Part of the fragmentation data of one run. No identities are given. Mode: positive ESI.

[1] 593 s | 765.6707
moz 183.135; intensity 15
moz 226.949; intensity 17
moz 251.236; intensity 18
moz 309.237; intensity 49
moz 313.277; intensity 15
moz 353.267; intensity 42
moz 490.125; intensity 19
moz 495.285; intensity 14
moz 497.307; intensity 42
moz 498.307; intensity 18
moz 509.270; intensity 86
moz 510.273; intensity 41
moz 587.463; intensity 100
moz 588.470; intensity 45
moz 605.473; intensity 28
moz 606.484; intensity 23
moz 763.496; intensity 56
moz 763.610; intensity 14

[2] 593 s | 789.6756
moz 113.063; intensity 9
moz 243.944; intensity 9
moz 319.222; intensity 11
moz 393.350; intensity 13
moz 435.055; intensity 10
moz 493.276; intensity 100
moz 494.280; intensity 20
moz 495.277; intensity 13
moz 508.134; intensity 14
moz 509.277; intensity 13
moz 514.303; intensity 9
moz 537.302; intensity 26
moz 538.312; intensity 13
moz 539.288; intensity 17
moz 628.466; intensity 12
moz 764.934; intensity 9
moz 787.490; intensity 16
moz 789.668; intensity 11

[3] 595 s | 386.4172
moz 135.117; intensity 88
moz 161.094; intensity 67
moz 184.989; intensity 81
moz 191.105; intensity 76
moz 201.087; intensity 91
moz 220.939; intensity 60
moz 252.875; intensity 57
moz 253.205; intensity 71
moz 298.358; intensity 72
moz 322.864; intensity 72
moz 326.083; intensity 100
moz 330.261; intensity 78
moz 343.100; intensity 69
moz 383.279; intensity 66
moz 383.466; intensity 81

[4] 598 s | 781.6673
moz 313.277; intensity 18
moz 357.145; intensity 61
moz 373.105; intensity 19
moz 385.141; intensity 23
moz 429.173; intensity 24
moz 497.306; intensity 100
moz 498.306; intensity 32
moz 505.239; intensity 23
moz 507.243; intensity 21
moz 523.254; intensity 39
moz 569.326; intensity 93
moz 570.325; intensity 42
moz 693.412; intensity 19
moz 694.416; intensity 19
moz 761.477; intensity 29
moz 762.476; intensity 23
moz 763.490; intensity 31
moz 779.489; intensity 86

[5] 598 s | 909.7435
moz 226.950; intensity 28
moz 302.127; intensity 16
moz 310.243; intensity 21
moz 347.091; intensity 34
moz 365.102; intensity 20
moz 405.140; intensity 17
moz 493.270; intensity 18
moz 549.562; intensity 15
moz 655.329; intensity 100
moz 656.334; intensity 54
moz 657.344; intensity 56
moz 658.342; intensity 29
moz 747.502; intensity 40
moz 748.500; intensity 18
moz 765.513; intensity 19
moz 770.843; intensity 15
moz 906.514; intensity 16
moz 907.430; intensity 29

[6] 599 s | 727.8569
moz 226.214; intensity 9
moz 251.194; intensity 7
moz 252.878; intensity 7
moz 307.221; intensity 10
moz 309.240; intensity 7
moz 311.256; intensity 8
moz 313.270; intensity 11
moz 360.318; intensity 9
moz 362.301; intensity 6
moz 364.355; intensity 100
moz 365.357; intensity 28
moz 366.359; intensity 6
moz 387.345; intensity 9
moz 546.456; intensity 6
moz 563.467; intensity 9
moz 685.409; intensity 6
moz 724.508; intensity 9
moz 725.513; intensity 8

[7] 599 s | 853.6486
moz 273.986; intensity 26
moz 286.991; intensity 26
moz 301.207; intensity 26
moz 313.386; intensity 31
moz 430.215; intensity 29
moz 494.559; intensity 100
moz 495.586; intensity 44
moz 544.200; intensity 35
moz 583.247; intensity 57
moz 698.824; intensity 28
moz 763.772; intensity 31
moz 781.440; intensity 28
moz 783.496; intensity 39
moz 789.508; intensity 31
moz 790.511; intensity 38
moz 849.648; intensity 34
moz 851.451; intensity 30
moz 851.468; intensity 32

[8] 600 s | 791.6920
moz 226.953; intensity 10
moz 309.238; intensity 8
moz 313.274; intensity 11
moz 320.237; intensity 9
moz 470.229; intensity 8
moz 493.272; intensity 22
moz 494.286; intensity 9
moz 495.295; intensity 13
moz 509.273; intensity 12
moz 509.485; intensity 8
moz 510.277; intensity 17
moz 523.326; intensity 19
moz 524.325; intensity 9
moz 537.302; intensity 12
moz 539.280; intensity 12
moz 629.478; intensity 8
moz 789.512; intensity 100
moz 789.714; intensity 8

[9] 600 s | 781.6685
moz 197.150; intensity 34
moz 226.948; intensity 78
moz 313.273; intensity 38
moz 362.931; intensity 34
moz 399.233; intensity 34
moz 433.317; intensity 38
moz 497.312; intensity 43
moz 569.327; intensity 98
moz 570.328; intensity 37
moz 693.423; intensity 43
moz 694.406; intensity 48
moz 725.699; intensity 36
moz 761.482; intensity 50
moz 763.508; intensity 42
moz 764.506; intensity 35
moz 778.582; intensity 46
moz 779.499; intensity 100
moz 779.592; intensity 65

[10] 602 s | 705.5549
moz 158.967; intensity 25
moz 196.086; intensity 18
moz 217.113; intensity 20
moz 226.955; intensity 23
moz 377.074; intensity 41
moz 409.104; intensity 25
moz 410.097; intensity 25
moz 426.904; intensity 19
moz 427.108; intensity 100
moz 427.172; intensity 21
moz 428.117; intensity 44
moz 430.912; intensity 22
moz 451.273; intensity 18
moz 466.539; intensity 19
moz 495.303; intensity 24
moz 571.472; intensity 25
moz 582.432; intensity 19
moz 692.238; intensity 21

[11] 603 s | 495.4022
moz 189.017; intensity 19
moz 215.784; intensity 16
moz 226.951; intensity 100
moz 242.289; intensity 16
moz 250.067; intensity 18
moz 270.313; intensity 16
moz 288.923; intensity 18
moz 345.127; intensity 17
moz 356.916; intensity 18
moz 362.921; intensity 18
moz 411.006; intensity 19
moz 413.271; intensity 16
moz 417.364; intensity 17
moz 420.693; intensity 16
moz 430.910; intensity 16
moz 432.332; intensity 18
moz 493.545; intensity 16
moz 495.406; intensity 17

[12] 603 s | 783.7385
moz 226.949; intensity 4
moz 281.170; intensity 4
moz 301.138; intensity 6
moz 393.232; intensity 3
moz 393.296; intensity 100
moz 394.299; intensity 25
moz 395.304; intensity 6
moz 413.265; intensity 52
moz 414.269; intensity 15
moz 415.265; intensity 3
moz 497.301; intensity 3
moz 508.163; intensity 3
moz 589.477; intensity 4
moz 603.482; intensity 3
moz 781.503; intensity 5

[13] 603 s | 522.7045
moz 218.026; intensity 36
moz 226.071; intensity 40
moz 226.982; intensity 40
moz 252.875; intensity 49
moz 281.051; intensity 40
moz 305.152; intensity 43
moz 306.134; intensity 43
moz 320.863; intensity 72
moz 353.095; intensity 45
moz 388.850; intensity 80
moz 390.856; intensity 36
moz 413.264; intensity 100
moz 414.301; intensity 56
moz 463.771; intensity 55
moz 474.311; intensity 37
moz 480.748; intensity 40
moz 488.824; intensity 58
moz 520.566; intensity 74

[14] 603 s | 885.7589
moz 204.064; intensity 4
moz 207.091; intensity 4
moz 263.027; intensity 4
moz 318.878; intensity 4
moz 326.162; intensity 5
moz 394.986; intensity 4
moz 413.265; intensity 32
moz 414.268; intensity 11
moz 493.307; intensity 4
moz 493.358; intensity 4
moz 494.562; intensity 17
moz 495.298; intensity 100
moz 495.576; intensity 4
moz 496.303; intensity 30
moz 497.302; intensity 9
moz 513.315; intensity 5
moz 522.594; intensity 6
moz 542.193; intensity 4

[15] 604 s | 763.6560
moz 158.961; intensity 16
moz 226.949; intensity 16
moz 233.184; intensity 14
moz 289.172; intensity 30
moz 309.235; intensity 16
moz 313.270; intensity 31
moz 325.235; intensity 21
moz 413.274; intensity 17
moz 497.306; intensity 100
moz 498.312; intensity 41
moz 499.318; intensity 13
moz 507.256; intensity 80
moz 508.261; intensity 23
moz 509.272; intensity 52
moz 510.273; intensity 31
moz 587.458; intensity 14
moz 601.443; intensity 13
moz 603.446; intensity 15

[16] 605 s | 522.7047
moz 170.017; intensity 33
moz 204.928; intensity 33
moz 226.250; intensity 31
moz 226.951; intensity 41
moz 255.178; intensity 31
moz 270.311; intensity 100
moz 292.196; intensity 34
moz 371.883; intensity 29
moz 383.244; intensity 31
moz 388.847; intensity 54
moz 391.107; intensity 34
moz 398.700; intensity 42
moz 413.265; intensity 73
moz 452.383; intensity 52
moz 455.275; intensity 37
moz 474.328; intensity 58
moz 488.321; intensity 35
moz 514.184; intensity 33

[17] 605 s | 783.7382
moz 227.957; intensity 10
moz 235.204; intensity 8
moz 301.135; intensity 11
moz 335.190; intensity 8
moz 393.295; intensity 100
moz 394.298; intensity 18
moz 413.265; intensity 32
moz 430.911; intensity 8
moz 497.301; intensity 9
moz 650.880; intensity 8
moz 653.385; intensity 16
moz 654.396; intensity 10
moz 655.394; intensity 15
moz 694.415; intensity 11
moz 763.503; intensity 10
moz 764.508; intensity 10
moz 780.495; intensity 18
moz 781.499; intensity 39

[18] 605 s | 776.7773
moz 147.994; intensity 9
moz 165.015; intensity 9
moz 226.950; intensity 9
moz 233.188; intensity 12
moz 301.142; intensity 13
moz 305.061; intensity 9
moz 386.338; intensity 10
moz 397.142; intensity 13
moz 413.262; intensity 100
moz 414.269; intensity 60
moz 415.275; intensity 10
moz 433.383; intensity 9
moz 495.288; intensity 13
moz 505.860; intensity 9
moz 549.338; intensity 11
moz 569.323; intensity 9
moz 632.850; intensity 10
moz 653.388; intensity 37

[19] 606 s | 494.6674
moz 158.876; intensity 54
moz 166.088; intensity 54
moz 180.895; intensity 47
moz 226.951; intensity 100
moz 241.081; intensity 47
moz 270.312; intensity 51
moz 280.857; intensity 55
moz 301.871; intensity 49
moz 358.191; intensity 48
moz 358.963; intensity 60
moz 413.259; intensity 48
moz 424.804; intensity 53
moz 464.244; intensity 69
moz 464.514; intensity 48
moz 471.790; intensity 45
moz 492.335; intensity 64
moz 492.389; intensity 48
moz 492.554; intensity 71

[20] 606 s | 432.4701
moz 109.097; intensity 29
moz 121.038; intensity 30
moz 158.963; intensity 30
moz 176.073; intensity 34
moz 184.091; intensity 37
moz 184.886; intensity 35
moz 185.888; intensity 36
moz 226.951; intensity 100
moz 227.949; intensity 30
moz 244.172; intensity 32
moz 305.036; intensity 36
moz 345.070; intensity 41
moz 391.248; intensity 30
moz 393.295; intensity 37
moz 396.231; intensity 30
moz 408.704; intensity 30
moz 411.206; intensity 30
moz 424.709; intensity 29

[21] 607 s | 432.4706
moz 94.025; intensity 16
moz 109.119; intensity 13
moz 158.961; intensity 30
moz 184.889; intensity 31
moz 226.950; intensity 100
moz 228.880; intensity 12
moz 233.185; intensity 11
moz 252.877; intensity 15
moz 283.029; intensity 12
moz 303.083; intensity 12
moz 339.177; intensity 14
moz 357.198; intensity 13
moz 359.254; intensity 12
moz 390.340; intensity 11
moz 393.373; intensity 20
moz 410.981; intensity 13
moz 411.223; intensity 12
moz 412.742; intensity 13

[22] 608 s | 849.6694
moz 158.965; intensity 34
moz 160.135; intensity 34
moz 226.950; intensity 67
moz 313.175; intensity 31
moz 324.066; intensity 29
moz 349.251; intensity 28
moz 445.833; intensity 30
moz 475.269; intensity 34
moz 538.330; intensity 32
moz 583.252; intensity 100
moz 584.254; intensity 44
moz 587.461; intensity 63
moz 588.462; intensity 33
moz 653.392; intensity 34
moz 783.538; intensity 34
moz 787.839; intensity 30
moz 807.492; intensity 28
moz 813.481; intensity 40

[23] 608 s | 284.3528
moz 62.085; intensity 71
moz 135.051; intensity 70
moz 160.128; intensity 75
moz 167.139; intensity 64
moz 168.976; intensity 84
moz 201.053; intensity 100
moz 202.047; intensity 64
moz 221.866; intensity 93
moz 226.952; intensity 64
moz 242.004; intensity 71
moz 243.880; intensity 80
moz 244.185; intensity 95
moz 245.169; intensity 79
moz 254.222; intensity 75
moz 255.209; intensity 77
moz 261.895; intensity 71
moz 273.153; intensity 77
moz 281.295; intensity 66

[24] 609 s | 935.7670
moz 226.949; intensity 100
moz 226.973; intensity 50
moz 236.206; intensity 45
moz 245.131; intensity 45
moz 347.211; intensity 44
moz 380.250; intensity 48
moz 466.539; intensity 66
moz 484.258; intensity 45
moz 524.338; intensity 48
moz 576.462; intensity 47
moz 655.328; intensity 48
moz 656.337; intensity 46
moz 707.760; intensity 43
moz 723.186; intensity 42
moz 736.817; intensity 43
moz 765.491; intensity 56
moz 769.541; intensity 44
moz 773.507; intensity 53

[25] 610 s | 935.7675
moz 150.924; intensity 21
moz 201.075; intensity 21
moz 226.951; intensity 36
moz 281.021; intensity 21
moz 322.856; intensity 22
moz 332.921; intensity 22
moz 388.850; intensity 22
moz 466.531; intensity 30
moz 522.394; intensity 26
moz 644.216; intensity 22
moz 655.329; intensity 100
moz 656.340; intensity 92
moz 657.336; intensity 26
moz 683.362; intensity 43
moz 684.348; intensity 33
moz 768.316; intensity 22
moz 773.511; intensity 48
moz 852.504; intensity 26

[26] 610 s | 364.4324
moz 72.982; intensity 27
moz 99.115; intensity 29
moz 111.116; intensity 32
moz 158.963; intensity 100
moz 181.147; intensity 24
moz 184.892; intensity 26
moz 189.940; intensity 23
moz 226.948; intensity 27
moz 247.239; intensity 30
moz 252.875; intensity 25
moz 279.319; intensity 28
moz 283.277; intensity 27
moz 316.045; intensity 27
moz 323.706; intensity 30
moz 337.238; intensity 24
moz 338.738; intensity 28
moz 362.240; intensity 29
moz 362.297; intensity 27

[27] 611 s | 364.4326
moz 135.111; intensity 29
moz 138.096; intensity 28
moz 158.962; intensity 100
moz 184.891; intensity 27
moz 220.755; intensity 25
moz 226.947; intensity 72
moz 241.923; intensity 24
moz 247.899; intensity 27
moz 252.883; intensity 20
moz 282.276; intensity 28
moz 283.290; intensity 23
moz 298.096; intensity 30
moz 307.970; intensity 22
moz 315.864; intensity 30
moz 321.849; intensity 16
moz 361.301; intensity 33
moz 362.183; intensity 27
moz 362.241; intensity 50

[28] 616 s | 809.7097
moz 226.952; intensity 45
moz 301.091; intensity 30
moz 325.237; intensity 27
moz 373.110; intensity 34
moz 385.191; intensity 31
moz 401.142; intensity 39
moz 430.913; intensity 28
moz 469.202; intensity 32
moz 496.296; intensity 35
moz 563.471; intensity 62
moz 567.312; intensity 82
moz 568.325; intensity 31
moz 581.320; intensity 35
moz 667.385; intensity 27
moz 679.400; intensity 27
moz 680.408; intensity 33
moz 791.526; intensity 38
moz 807.512; intensity 100

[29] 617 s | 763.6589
moz 133.104; intensity 19
moz 289.176; intensity 52
moz 497.308; intensity 69
moz 498.306; intensity 31
moz 499.310; intensity 24
moz 507.249; intensity 100
moz 508.254; intensity 30
moz 509.263; intensity 33
moz 512.823; intensity 17
moz 524.134; intensity 18
moz 587.467; intensity 39
moz 601.435; intensity 27
moz 619.802; intensity 18
moz 706.008; intensity 22
moz 722.511; intensity 20
moz 760.860; intensity 19
moz 760.948; intensity 20
moz 761.026; intensity 20

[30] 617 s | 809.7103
moz 150.830; intensity 31
moz 301.084; intensity 57
moz 313.267; intensity 100
moz 325.237; intensity 37
moz 363.944; intensity 31
moz 374.106; intensity 31
moz 455.177; intensity 44
moz 459.345; intensity 36
moz 511.242; intensity 35
moz 554.304; intensity 37
moz 563.461; intensity 35
moz 564.484; intensity 50
moz 565.463; intensity 35
moz 567.309; intensity 60
moz 677.374; intensity 32
moz 679.390; intensity 60
moz 680.400; intensity 39
moz 807.507; intensity 60

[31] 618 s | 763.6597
moz 109.096; intensity 9
moz 203.159; intensity 11
moz 226.946; intensity 31
moz 289.176; intensity 15
moz 303.078; intensity 10
moz 339.296; intensity 10
moz 497.303; intensity 100
moz 498.304; intensity 38
moz 498.903; intensity 12
moz 499.313; intensity 21
moz 507.254; intensity 60
moz 508.266; intensity 14
moz 509.267; intensity 17
moz 560.878; intensity 9
moz 583.426; intensity 11
moz 587.466; intensity 23
moz 605.491; intensity 13
moz 760.591; intensity 12

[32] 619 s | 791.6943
moz 226.946; intensity 55
moz 230.069; intensity 19
moz 243.096; intensity 26
moz 252.864; intensity 18
moz 309.241; intensity 18
moz 365.278; intensity 19
moz 401.201; intensity 17
moz 440.260; intensity 17
moz 493.293; intensity 20
moz 495.286; intensity 53
moz 507.257; intensity 26
moz 523.317; intensity 19
moz 539.313; intensity 25
moz 548.387; intensity 29
moz 592.745; intensity 17
moz 594.302; intensity 19
moz 682.793; intensity 20
moz 789.512; intensity 100

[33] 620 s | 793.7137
moz 97.030; intensity 23
moz 185.048; intensity 23
moz 226.954; intensity 42
moz 237.221; intensity 23
moz 311.256; intensity 23
moz 320.857; intensity 53
moz 336.221; intensity 23
moz 388.848; intensity 32
moz 473.301; intensity 24
moz 495.291; intensity 100
moz 496.298; intensity 33
moz 524.326; intensity 33
moz 539.319; intensity 93
moz 540.329; intensity 37
moz 789.427; intensity 32
moz 790.516; intensity 33
moz 790.590; intensity 32
moz 791.522; intensity 90

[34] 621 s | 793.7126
moz 90.977; intensity 20
moz 119.086; intensity 16
moz 226.951; intensity 62
moz 263.244; intensity 16
moz 313.282; intensity 20
moz 320.862; intensity 16
moz 495.292; intensity 100
moz 496.289; intensity 42
moz 499.339; intensity 17
moz 525.315; intensity 21
moz 539.328; intensity 28
moz 540.318; intensity 20
moz 582.782; intensity 17
moz 762.826; intensity 16
moz 789.508; intensity 19
moz 790.512; intensity 25
moz 791.306; intensity 21
moz 791.529; intensity 87

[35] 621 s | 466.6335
moz 166.110; intensity 63
moz 204.876; intensity 61
moz 225.148; intensity 86
moz 226.951; intensity 59
moz 227.097; intensity 66
moz 242.278; intensity 65
moz 246.968; intensity 100
moz 263.260; intensity 59
moz 300.736; intensity 90
moz 308.235; intensity 66
moz 335.279; intensity 55
moz 352.806; intensity 55
moz 381.043; intensity 73
moz 391.998; intensity 70
moz 401.173; intensity 62
moz 427.151; intensity 59
moz 464.297; intensity 79
moz 464.492; intensity 56

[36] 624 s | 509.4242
moz 125.131; intensity 69
moz 226.944; intensity 96
moz 230.102; intensity 62
moz 240.910; intensity 74
moz 267.211; intensity 62
moz 284.304; intensity 61
moz 287.984; intensity 63
moz 306.898; intensity 80
moz 371.163; intensity 88
moz 434.376; intensity 62
moz 437.653; intensity 63
moz 440.301; intensity 61
moz 471.794; intensity 63
moz 492.549; intensity 66
moz 506.567; intensity 73
moz 507.326; intensity 88
moz 507.361; intensity 100
moz 507.786; intensity 69

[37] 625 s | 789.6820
moz 158.959; intensity 28
moz 200.948; intensity 20
moz 226.950; intensity 49
moz 243.940; intensity 19
moz 270.971; intensity 18
moz 289.175; intensity 23
moz 311.251; intensity 22
moz 348.176; intensity 20
moz 399.225; intensity 18
moz 495.287; intensity 95
moz 507.252; intensity 65
moz 509.286; intensity 18
moz 523.320; intensity 100
moz 524.323; intensity 20
moz 540.322; intensity 25
moz 548.399; intensity 22
moz 650.320; intensity 19
moz 712.376; intensity 19

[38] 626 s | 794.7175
moz 127.037; intensity 13
moz 226.949; intensity 21
moz 299.105; intensity 15
moz 305.075; intensity 14
moz 320.860; intensity 15
moz 495.287; intensity 34
moz 496.290; intensity 35
moz 508.249; intensity 18
moz 508.329; intensity 20
moz 516.189; intensity 15
moz 523.332; intensity 18
moz 524.323; intensity 14
moz 539.317; intensity 48
moz 540.320; intensity 16
moz 749.360; intensity 14
moz 790.510; intensity 32
moz 791.523; intensity 100
moz 792.525; intensity 63

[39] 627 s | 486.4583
moz 169.067; intensity 9
moz 195.069; intensity 9
moz 201.052; intensity 21
moz 208.056; intensity 100
moz 209.057; intensity 16
moz 210.058; intensity 9
moz 235.132; intensity 8
moz 244.280; intensity 9
moz 246.122; intensity 8
moz 352.891; intensity 10
moz 375.213; intensity 9
moz 412.917; intensity 10
moz 428.897; intensity 10
moz 434.342; intensity 8
moz 441.313; intensity 8
moz 449.056; intensity 9
moz 484.364; intensity 9
moz 484.414; intensity 10

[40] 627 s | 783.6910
moz 226.954; intensity 19
moz 230.038; intensity 23
moz 241.071; intensity 15
moz 357.149; intensity 35
moz 429.167; intensity 11
moz 430.163; intensity 11
moz 497.304; intensity 18
moz 498.301; intensity 22
moz 508.326; intensity 16
moz 509.338; intensity 14
moz 569.329; intensity 100
moz 570.326; intensity 44
moz 571.331; intensity 10
moz 571.363; intensity 11
moz 644.310; intensity 13
moz 645.321; intensity 23
moz 653.377; intensity 12
moz 781.524; intensity 14

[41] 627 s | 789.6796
moz 95.085; intensity 34
moz 134.989; intensity 38
moz 197.011; intensity 41
moz 232.051; intensity 34
moz 303.067; intensity 40
moz 315.017; intensity 34
moz 329.250; intensity 39
moz 359.135; intensity 33
moz 365.267; intensity 35
moz 424.318; intensity 34
moz 495.289; intensity 80
moz 509.255; intensity 86
moz 510.186; intensity 45
moz 523.321; intensity 100
moz 537.287; intensity 35
moz 539.319; intensity 42
moz 651.953; intensity 37
moz 679.452; intensity 36

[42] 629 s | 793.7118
moz 135.114; intensity 12
moz 226.947; intensity 17
moz 235.103; intensity 13
moz 242.933; intensity 13
moz 263.235; intensity 13
moz 405.046; intensity 11
moz 494.271; intensity 14
moz 495.293; intensity 31
moz 496.295; intensity 19
moz 526.440; intensity 12
moz 537.363; intensity 11
moz 631.478; intensity 11
moz 706.810; intensity 16
moz 781.176; intensity 12
moz 789.520; intensity 26
moz 790.325; intensity 12
moz 790.514; intensity 24
moz 791.528; intensity 100

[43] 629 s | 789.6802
moz 153.122; intensity 36
moz 158.956; intensity 38
moz 226.952; intensity 100
moz 230.037; intensity 34
moz 279.088; intensity 35
moz 336.003; intensity 34
moz 353.307; intensity 36
moz 389.875; intensity 35
moz 420.789; intensity 44
moz 494.426; intensity 39
moz 495.293; intensity 42
moz 496.308; intensity 52
moz 509.262; intensity 51
moz 523.318; intensity 55
moz 537.287; intensity 34
moz 610.678; intensity 52
moz 650.767; intensity 34
moz 786.553; intensity 39

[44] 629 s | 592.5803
moz 111.118; intensity 39
moz 142.834; intensity 38
moz 157.097; intensity 36
moz 191.148; intensity 37
moz 206.012; intensity 39
moz 234.154; intensity 40
moz 241.047; intensity 36
moz 243.144; intensity 36
moz 388.852; intensity 58
moz 429.352; intensity 41
moz 454.849; intensity 37
moz 545.016; intensity 47
moz 551.722; intensity 36
moz 573.481; intensity 49
moz 575.448; intensity 48
moz 589.411; intensity 42
moz 589.451; intensity 100
moz 590.400; intensity 95

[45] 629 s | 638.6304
moz 132.838; intensity 45
moz 178.013; intensity 29
moz 225.069; intensity 30
moz 226.953; intensity 100
moz 283.260; intensity 35
moz 294.940; intensity 35
moz 326.179; intensity 34
moz 337.233; intensity 36
moz 379.151; intensity 33
moz 388.328; intensity 29
moz 401.346; intensity 34
moz 430.908; intensity 52
moz 553.285; intensity 28
moz 587.300; intensity 33
moz 634.903; intensity 31
moz 635.439; intensity 51
moz 636.429; intensity 70
moz 636.873; intensity 34

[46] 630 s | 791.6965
moz 90.976; intensity 17
moz 158.966; intensity 17
moz 226.947; intensity 53
moz 235.198; intensity 17
moz 319.227; intensity 34
moz 331.216; intensity 17
moz 339.291; intensity 17
moz 495.291; intensity 91
moz 496.290; intensity 25
moz 497.284; intensity 18
moz 507.255; intensity 18
moz 511.292; intensity 27
moz 523.322; intensity 20
moz 537.300; intensity 56
moz 538.317; intensity 21
moz 539.305; intensity 25
moz 678.467; intensity 18
moz 789.509; intensity 100

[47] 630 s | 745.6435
moz 149.132; intensity 23
moz 158.961; intensity 37
moz 166.116; intensity 23
moz 183.067; intensity 24
moz 226.951; intensity 38
moz 233.185; intensity 24
moz 235.126; intensity 22
moz 309.247; intensity 25
moz 314.066; intensity 23
moz 319.233; intensity 24
moz 493.278; intensity 100
moz 494.278; intensity 25
moz 495.276; intensity 23
moz 597.726; intensity 22
moz 609.902; intensity 23
moz 679.613; intensity 23
moz 709.381; intensity 48
moz 743.441; intensity 34

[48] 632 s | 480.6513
moz 101.954; intensity 61
moz 140.955; intensity 50
moz 167.025; intensity 64
moz 191.110; intensity 60
moz 203.986; intensity 54
moz 252.875; intensity 54
moz 256.295; intensity 54
moz 257.309; intensity 61
moz 404.350; intensity 51
moz 410.787; intensity 100
moz 439.148; intensity 64
moz 441.296; intensity 86
moz 465.531; intensity 54
moz 478.316; intensity 53
moz 478.359; intensity 50
moz 478.524; intensity 60

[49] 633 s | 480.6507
moz 165.132; intensity 62
moz 211.075; intensity 44
moz 246.147; intensity 46
moz 256.300; intensity 55
moz 256.995; intensity 57
moz 263.128; intensity 57
moz 265.208; intensity 49
moz 294.970; intensity 44
moz 321.066; intensity 70
moz 329.309; intensity 44
moz 339.286; intensity 45
moz 342.181; intensity 65
moz 392.783; intensity 44
moz 400.747; intensity 60
moz 441.302; intensity 100
moz 465.053; intensity 64
moz 471.950; intensity 46
moz 477.791; intensity 43

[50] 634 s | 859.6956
moz 158.959; intensity 16
moz 184.883; intensity 10
moz 226.955; intensity 20
moz 265.850; intensity 10
moz 320.860; intensity 16
moz 362.925; intensity 12
moz 447.902; intensity 10
moz 495.295; intensity 13
moz 497.298; intensity 18
moz 537.316; intensity 14
moz 770.852; intensity 11
moz 791.522; intensity 100
moz 792.538; intensity 51
moz 793.530; intensity 32
moz 794.539; intensity 21
moz 814.504; intensity 13
moz 855.512; intensity 11
moz 856.461; intensity 12

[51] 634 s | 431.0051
moz 97.076; intensity 12
moz 158.962; intensity 15
moz 217.032; intensity 9
moz 224.197; intensity 9
moz 226.950; intensity 100
moz 227.953; intensity 8
moz 281.113; intensity 8
moz 294.932; intensity 8
moz 311.288; intensity 9
moz 316.227; intensity 9
moz 318.873; intensity 9
moz 320.859; intensity 9
moz 322.208; intensity 8
moz 351.136; intensity 10
moz 368.221; intensity 8
moz 396.076; intensity 8
moz 428.732; intensity 8
moz 429.321; intensity 16

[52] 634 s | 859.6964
moz 158.960; intensity 9
moz 226.947; intensity 23
moz 294.931; intensity 12
moz 315.099; intensity 7
moz 319.226; intensity 7
moz 320.861; intensity 7
moz 388.863; intensity 9
moz 404.909; intensity 7
moz 495.296; intensity 12
moz 586.324; intensity 7
moz 722.775; intensity 7
moz 791.530; intensity 100
moz 792.529; intensity 38
moz 793.531; intensity 27
moz 794.523; intensity 8
moz 813.575; intensity 8
moz 857.512; intensity 8
moz 857.556; intensity 11

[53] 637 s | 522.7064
moz 184.888; intensity 39
moz 185.889; intensity 44
moz 270.311; intensity 60
moz 271.318; intensity 58
moz 320.859; intensity 72
moz 352.885; intensity 40
moz 385.174; intensity 40
moz 388.851; intensity 66
moz 404.054; intensity 41
moz 429.299; intensity 44
moz 442.683; intensity 40
moz 456.839; intensity 56
moz 483.132; intensity 38
moz 491.815; intensity 43
moz 501.033; intensity 39
moz 519.332; intensity 49
moz 519.366; intensity 69
moz 520.580; intensity 100

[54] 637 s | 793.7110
moz 244.085; intensity 10
moz 319.231; intensity 11
moz 336.817; intensity 6
moz 441.296; intensity 9
moz 495.291; intensity 16
moz 496.298; intensity 9
moz 511.288; intensity 29
moz 512.291; intensity 9
moz 523.324; intensity 32
moz 524.333; intensity 10
moz 525.329; intensity 6
moz 538.301; intensity 8
moz 657.834; intensity 6
moz 735.487; intensity 8
moz 757.053; intensity 7
moz 789.515; intensity 9
moz 790.553; intensity 6
moz 791.530; intensity 100

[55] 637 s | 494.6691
moz 156.980; intensity 30
moz 158.965; intensity 40
moz 189.104; intensity 41
moz 197.222; intensity 45
moz 226.953; intensity 100
moz 242.276; intensity 29
moz 270.273; intensity 33
moz 271.324; intensity 35
moz 288.793; intensity 38
moz 288.922; intensity 53
moz 317.908; intensity 30
moz 362.918; intensity 29
moz 411.788; intensity 38
moz 489.800; intensity 75
moz 491.321; intensity 36
moz 491.404; intensity 45
moz 492.409; intensity 37
moz 492.563; intensity 54

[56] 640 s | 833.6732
moz 226.951; intensity 36
moz 299.071; intensity 10
moz 313.171; intensity 11
moz 416.322; intensity 17
moz 430.910; intensity 9
moz 466.531; intensity 11
moz 497.311; intensity 13
moz 498.322; intensity 7
moz 509.265; intensity 9
moz 566.896; intensity 15
moz 634.881; intensity 9
moz 712.115; intensity 10
moz 763.511; intensity 10
moz 765.512; intensity 100
moz 766.524; intensity 44
moz 767.521; intensity 24
moz 768.532; intensity 10
moz 787.499; intensity 10

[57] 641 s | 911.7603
moz 216.926; intensity 29
moz 226.951; intensity 83
moz 285.820; intensity 30
moz 288.159; intensity 30
moz 430.932; intensity 32
moz 441.092; intensity 33
moz 446.891; intensity 29
moz 486.294; intensity 31
moz 494.584; intensity 30
moz 635.884; intensity 32
moz 643.845; intensity 35
moz 657.344; intensity 100
moz 658.342; intensity 50
moz 765.536; intensity 33
moz 843.558; intensity 30
moz 908.460; intensity 31
moz 909.550; intensity 30
moz 909.651; intensity 43

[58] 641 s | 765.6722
moz 223.206; intensity 20
moz 226.949; intensity 19
moz 251.197; intensity 13
moz 311.254; intensity 14
moz 313.279; intensity 14
moz 430.908; intensity 13
moz 465.357; intensity 13
moz 497.308; intensity 100
moz 498.313; intensity 26
moz 509.273; intensity 75
moz 510.271; intensity 32
moz 511.287; intensity 20
moz 566.887; intensity 26
moz 634.879; intensity 17
moz 702.866; intensity 20
moz 751.500; intensity 19
moz 763.505; intensity 29
moz 765.676; intensity 14

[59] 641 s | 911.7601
moz 109.024; intensity 31
moz 226.948; intensity 100
moz 237.223; intensity 30
moz 265.012; intensity 31
moz 294.948; intensity 31
moz 306.900; intensity 32
moz 430.911; intensity 30
moz 457.023; intensity 36
moz 494.562; intensity 33
moz 545.209; intensity 34
moz 626.475; intensity 35
moz 629.225; intensity 37
moz 657.346; intensity 65
moz 658.349; intensity 44
moz 714.448; intensity 37
moz 770.885; intensity 31
moz 858.834; intensity 36
moz 909.636; intensity 33

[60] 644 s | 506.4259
moz 191.102; intensity 37
moz 227.053; intensity 48
moz 229.023; intensity 38
moz 229.067; intensity 39
moz 231.195; intensity 35
moz 306.895; intensity 42
moz 333.280; intensity 34
moz 345.086; intensity 44
moz 372.443; intensity 36
moz 378.718; intensity 33
moz 439.154; intensity 33
moz 464.433; intensity 33
moz 488.660; intensity 39
moz 499.347; intensity 33
moz 503.315; intensity 39
moz 504.303; intensity 100
moz 504.420; intensity 44
moz 504.806; intensity 37

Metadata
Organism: Cyanobacteria
Instrument: maXis
Preparation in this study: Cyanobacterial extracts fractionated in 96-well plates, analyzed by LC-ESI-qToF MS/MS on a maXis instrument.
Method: LC-ESI-qToF MS/MS, maXis
Study: Cyanobacteria
